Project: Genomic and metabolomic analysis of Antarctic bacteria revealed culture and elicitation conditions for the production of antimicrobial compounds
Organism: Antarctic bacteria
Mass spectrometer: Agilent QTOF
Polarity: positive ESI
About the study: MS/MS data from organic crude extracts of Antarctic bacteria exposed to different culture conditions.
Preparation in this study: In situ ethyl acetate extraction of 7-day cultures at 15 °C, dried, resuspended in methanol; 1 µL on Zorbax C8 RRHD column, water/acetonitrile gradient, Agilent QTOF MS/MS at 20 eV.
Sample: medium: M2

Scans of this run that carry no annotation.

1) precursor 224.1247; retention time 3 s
#1 51.0228:68
#2 62.9286:16
#3 65.0383:45
#4 74.0177:17
#5 75.0211:18
#6 77.0372:100
#7 78.0398:12
#8 79.0562:5
#9 89.0351:12
#10 91.0531:92
#11 128.0609:13

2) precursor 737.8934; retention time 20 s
#1 64.9774:10
#2 90.9760:100
#3 91.9812:4
#4 156.0094:4
#5 158.9646:14
#6 159.9727:5
#7 164.9155:5
#8 217.0876:8
#9 228.9846:13
#10 295.0353:3
#11 358.0374:5
#12 362.9616:8
#13 384.9921:6
#14 414.8649:4
#15 690.8414:4

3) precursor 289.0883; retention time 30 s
#1 54.0321:15
#2 55.9322:40
#3 57.9319:30
#4 67.0536:39
#5 70.9544:20
#6 81.9555:100
#7 85.9878:20
#8 107.0555:60
#9 109.0717:12
#10 129.0111:29
#11 148.0795:48
#12 196.0821:4

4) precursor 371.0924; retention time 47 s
#1 56.9279:44
#2 57.0228:69
#3 68.9902:54
#4 71.9389:17
#5 72.9217:12
#6 85.9741:35
#7 93.0353:70
#8 98.9569:42
#9 109.0282:16
#10 113.8981:53
#11 116.0251:47
#12 118.9002:17
#13 119.0611:10
#14 122.0655:40
#15 134.0298:100
#16 140.8862:12
#17 140.9807:50
#18 162.9452:19
#19 167.0267:49
#20 183.8406:9
#21 246.8741:7

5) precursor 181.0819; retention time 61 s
#1 50.0231:19
#2 51.0323:100
#3 54.0429:5
#4 63.0340:23
#5 67.0657:5
#6 68.0597:11
#7 70.0781:46
#8 74.0304:16
#9 75.0355:61
#10 76.0300:11
#11 76.0448:28
#12 77.0521:69
#13 78.0475:15
#14 82.0767:13
#15 88.0487:20
#16 89.0519:16
#17 90.0626:19
#18 91.0663:7
#19 99.0432:16
#20 101.0569:31
#21 102.0629:5
#22 103.0710:6
#23 126.0709:40
#24 127.0722:10
#25 128.0720:10
#26 151.0635:11
#27 152.0729:7
#28 153.0842:6

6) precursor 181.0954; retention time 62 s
#1 51.0164:89
#2 52.0246:19
#3 53.0313:19
#4 55.0093:13
#5 62.0079:19
#6 63.0150:13
#7 65.0314:8
#8 70.0558:100
#9 71.0592:5
#10 74.0084:22
#11 75.0115:28
#12 77.0265:33
#13 78.0319:23
#14 80.0401:8
#15 86.0070:11
#16 87.0131:10
#17 89.0272:11
#18 98.0029:11
#19 98.9985:20
#20 101.0236:4
#21 102.0306:5
#22 111.0068:6
#23 123.9979:8
#24 125.0231:10
#25 126.0318:15
#26 127.0375:45
#27 128.0445:19
#28 154.0378:9

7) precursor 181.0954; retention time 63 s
#1 50.0080:10
#2 51.0170:100
#3 53.0305:5
#4 56.0407:14
#5 62.0070:13
#6 63.0154:8
#7 65.0302:16
#8 68.0423:5
#9 70.0576:79
#10 74.0334:3
#11 75.0143:13
#12 76.0135:9
#13 77.0298:37
#14 80.0414:9
#15 84.0314:5
#16 87.0129:15
#17 88.0169:12
#18 89.0284:11
#19 90.0321:5
#20 99.0114:15
#21 100.0064:6
#22 101.0044:6
#23 101.0217:4
#24 102.0341:4
#25 124.0148:8
#26 126.0330:3
#27 127.0367:5

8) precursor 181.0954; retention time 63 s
#1 50.0069:28
#2 51.0152:100
#3 54.0280:7
#4 63.0132:35
#5 65.0301:72
#6 66.0392:10
#7 70.0583:24
#8 71.0602:21
#9 74.0095:17
#10 75.0135:31
#11 76.0213:23
#12 77.0283:87
#13 80.0377:12
#14 87.0137:26
#15 90.0289:6
#16 96.0746:8
#17 97.9993:28
#18 113.0192:12
#19 114.0286:11
#20 125.0256:12
#21 127.0369:29
#22 140.0341:26
#23 151.0326:13
#24 152.0324:14

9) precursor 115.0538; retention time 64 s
#1 50.0095:38
#2 51.0171:20
#3 56.0030:4
#4 58.0582:13
#5 59.9221:3
#6 60.9989:87
#7 61.9206:9
#8 62.0075:100
#9 63.0156:53
#10 63.9207:5
#11 65.0319:7
#12 72.9979:15
#13 74.0042:22
#14 75.0094:6
#15 86.0029:15
#16 87.0121:13

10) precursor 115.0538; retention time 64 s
#1 50.0109:11
#2 51.0146:16
#3 53.9321:5
#4 55.9268:6
#5 60.9994:54
#6 62.0083:100
#7 63.0158:28
#8 64.0179:7
#9 72.9254:5
#10 72.9991:5
#11 74.0062:15
#12 83.9876:5
#13 84.9976:13
#14 86.0039:24
#15 89.0277:3

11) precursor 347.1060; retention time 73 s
#1 51.9250:6
#2 55.0033:27
#3 55.0413:9
#4 69.0285:6
#5 77.0185:62
#6 79.0202:9
#7 80.0252:28
#8 81.0240:22
#9 81.9849:14
#10 84.9371:7
#11 85.9601:5
#12 91.0292:14
#13 102.0190:4
#14 103.0298:8
#15 113.0045:7
#16 130.0334:100
#17 135.9953:11
#18 142.0269:19
#19 151.9758:8
#20 180.0399:12
#21 184.0289:5
#22 195.0454:11
#23 244.0237:7
#24 257.0356:7

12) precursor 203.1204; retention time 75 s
#1 51.0254:100
#2 53.0406:5
#3 55.0325:47
#4 55.0576:54
#5 56.0436:15
#6 57.0484:91
#7 65.0418:51
#8 67.0183:16
#9 71.0642:66
#10 72.0488:13
#11 76.0252:58
#12 77.0427:19
#13 80.0523:13
#14 89.0445:24
#15 99.0293:26
#16 103.0619:57
#17 104.0545:31
#18 113.0399:40
#19 119.0773:29
#20 126.0483:16
#21 127.0453:8
#22 143.0829:23
#23 150.0544:63
#24 151.0622:28
#25 175.0539:25
#26 177.0538:27
#27 201.0503:20

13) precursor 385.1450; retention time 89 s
#1 65.0047:48
#2 91.0280:63
#3 105.0405:19
#4 107.0156:42
#5 109.0363:25
#6 115.0202:37
#7 116.0279:14
#8 128.0083:26
#9 134.0154:76
#10 134.9656:44
#11 136.0233:19
#12 141.0341:36
#13 144.9200:100
#14 145.0470:13
#15 147.0478:30
#16 157.0363:15
#17 168.0346:23
#18 170.9740:26
#19 178.0757:21
#20 180.0376:39
#21 186.0469:22
#22 199.0620:16
#23 216.0061:26
#24 216.0755:21
#25 221.0144:18
#26 226.0492:34
#27 231.0413:19
#28 251.9397:23

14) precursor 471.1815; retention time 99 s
#1 56.0668:3
#2 57.0414:65
#3 57.0797:59
#4 58.0733:30
#5 73.0444:100
#6 81.0877:61
#7 105.0849:16
#8 107.0682:24
#9 108.0879:25
#10 117.0784:49
#11 120.1153:37
#12 149.0521:45
#13 154.0903:12
#14 155.1074:38
#15 184.1716:19
#16 195.1327:87
#17 228.1312:9
#18 239.1594:35
#19 250.1001:20
#20 252.1042:24
#21 252.1541:12
#22 299.1601:40
#23 396.2246:12

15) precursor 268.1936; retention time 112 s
#1 51.0185:11
#2 65.0317:27
#3 66.0378:15
#4 77.0295:41
#5 78.0318:8
#6 79.0445:9
#7 80.0396:18
#8 91.0433:27
#9 93.0462:10
#10 106.0512:12
#11 107.0501:16
#12 115.0401:19
#13 116.0387:9
#14 117.0433:28
#15 118.0514:44
#16 119.0554:10
#17 127.0387:8
#18 128.0464:12
#19 129.0557:10
#20 130.0522:10
#21 139.0368:20
#22 140.0360:8
#23 143.0578:7
#24 155.0518:8
#25 166.0439:12
#26 167.0534:100
#27 168.0603:79
#28 182.0737:11

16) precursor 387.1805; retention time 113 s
#1 51.0179:5
#2 77.0306:43
#3 78.0329:3
#4 79.0461:38
#5 91.0462:6
#6 103.0431:20
#7 105.0589:100
#8 106.0623:8

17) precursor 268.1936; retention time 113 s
#1 51.0149:26
#2 65.0292:28
#3 66.0403:22
#4 77.0292:47
#5 78.0303:20
#6 80.0406:33
#7 91.0427:34
#8 92.0465:20
#9 93.0447:23
#10 104.0356:31
#11 106.0515:19
#12 107.0499:45
#13 108.0475:17
#14 108.0588:17
#15 115.0444:16
#16 117.0434:26
#17 118.0501:38
#18 128.0483:29
#19 129.0525:27
#20 132.0548:16
#21 139.0423:24
#22 154.0505:23
#23 155.0503:26
#24 166.0446:31
#25 167.0521:75
#26 168.0594:100
#27 182.0729:17
#28 183.0667:36

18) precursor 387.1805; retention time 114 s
#1 77.0289:42
#2 79.0452:43
#3 80.0477:3
#4 91.0447:7
#5 93.0592:3
#6 103.0414:19
#7 105.0572:100
#8 106.0603:10

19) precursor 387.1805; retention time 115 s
#1 51.0163:3
#2 77.0299:42
#3 78.0322:4
#4 79.0455:37
#5 80.0481:4
#6 91.0432:7
#7 93.0587:4
#8 103.0420:15
#9 105.0585:100
#10 106.0619:8

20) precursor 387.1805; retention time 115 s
#1 77.0300:53
#2 78.0322:4
#3 79.0453:39
#4 80.0473:5
#5 91.0434:11
#6 93.0586:3
#7 103.0420:17
#8 105.0578:100
#9 106.0617:6

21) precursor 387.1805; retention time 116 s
#1 51.0170:5
#2 77.0297:46
#3 79.0455:38
#4 80.0486:3
#5 91.0440:6
#6 93.0589:4
#7 103.0433:17
#8 105.0582:100
#9 106.0622:5

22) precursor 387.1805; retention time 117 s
#1 77.0296:45
#2 78.0332:4
#3 79.0452:41
#4 91.0444:7
#5 93.0598:3
#6 103.0420:13
#7 105.0573:100
#8 106.0611:6

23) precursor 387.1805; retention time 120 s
#1 51.0185:4
#2 65.0325:3
#3 77.0307:33
#4 79.0460:43
#5 80.0486:3
#6 91.0425:4
#7 103.0440:20
#8 105.0589:100
#9 106.0610:11

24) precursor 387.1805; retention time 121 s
#1 51.0181:3
#2 77.0302:35
#3 78.0340:6
#4 79.0465:41
#5 80.0507:4
#6 91.0445:7
#7 103.0429:17
#8 105.0594:100
#9 106.0610:8

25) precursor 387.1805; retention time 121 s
#1 77.0296:40
#2 78.0356:3
#3 79.0456:60
#4 80.0477:6
#5 91.0430:6
#6 103.0416:16
#7 105.0582:100
#8 106.0612:16

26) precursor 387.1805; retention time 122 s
#1 65.0302:3
#2 77.0306:40
#3 79.0460:42
#4 91.0452:10
#5 103.0429:16
#6 104.0480:4
#7 105.0583:100
#8 106.0618:4

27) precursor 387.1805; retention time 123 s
#1 51.0152:4
#2 77.0297:33
#3 78.0322:4
#4 79.0451:44
#5 91.0430:6
#6 103.0417:15
#7 104.0437:4
#8 105.0575:100
#9 106.0634:8

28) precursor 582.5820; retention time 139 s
#1 55.0478:17
#2 57.0630:100
#3 58.0629:6
#4 67.0452:10
#5 69.0617:12
#6 70.0568:50
#7 71.0770:52
#8 73.0167:5
#9 79.0426:8
#10 84.0683:4
#11 85.0909:23
#12 88.0636:53
#13 95.0748:7
#14 102.0782:14
#15 106.0749:9
#16 109.0880:5
#17 144.0469:4
#18 154.0655:5
#19 181.0479:4
#20 192.0539:4
#21 312.2545:4
#22 518.8591:4

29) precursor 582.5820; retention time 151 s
#1 57.0796:100
#2 58.0815:4
#3 59.0574:3
#4 69.0817:7
#5 70.0770:32
#6 71.0827:3
#7 71.0975:22
#8 72.0987:3
#9 73.0408:6
#10 81.0836:3
#11 85.1161:6
#12 88.0905:35
#13 97.1173:4
#14 102.1072:12
#15 104.0881:3
#16 106.1070:6
#17 311.3434:4

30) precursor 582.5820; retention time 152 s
#1 55.0618:9
#2 57.0781:100
#3 58.0784:7
#4 69.0805:12
#5 70.0753:48
#6 71.0953:38
#7 73.0389:8
#8 81.0820:6
#9 83.0948:4
#10 85.1145:11
#11 87.0590:6
#12 88.0891:50
#13 89.0934:3
#14 95.0998:8
#15 102.1050:12
#16 106.1028:5
#17 311.3401:5

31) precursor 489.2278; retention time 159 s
#1 77.0379:15
#2 79.0527:9
#3 91.0532:8
#4 103.0539:6
#5 105.0700:100
#6 106.0717:11
#7 119.0470:3

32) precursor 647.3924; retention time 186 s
#1 55.0516:25
#2 69.0354:88
#3 83.0450:45
#4 84.0780:11
#5 105.0672:57
#6 111.0381:100
#7 121.0628:30
#8 172.0757:24
#9 244.2035:26

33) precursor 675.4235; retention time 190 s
#1 69.0301:20
#2 71.0470:26
#3 73.0256:83
#4 105.0688:100
#5 107.0841:64
#6 113.0549:81
#7 119.0850:27
#8 122.0695:75
#9 131.0773:38
#10 133.1008:25
#11 135.0878:56
#12 161.0921:38
#13 174.1186:38
#14 263.1231:28
#15 289.1436:11
#16 347.2459:4

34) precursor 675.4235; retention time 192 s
#1 69.0363:73
#2 83.0507:4
#3 91.0534:38
#4 93.0689:26
#5 105.0689:55
#6 111.0484:23
#7 119.0895:45
#8 121.0603:44
#9 158.0936:100
#10 174.1220:13
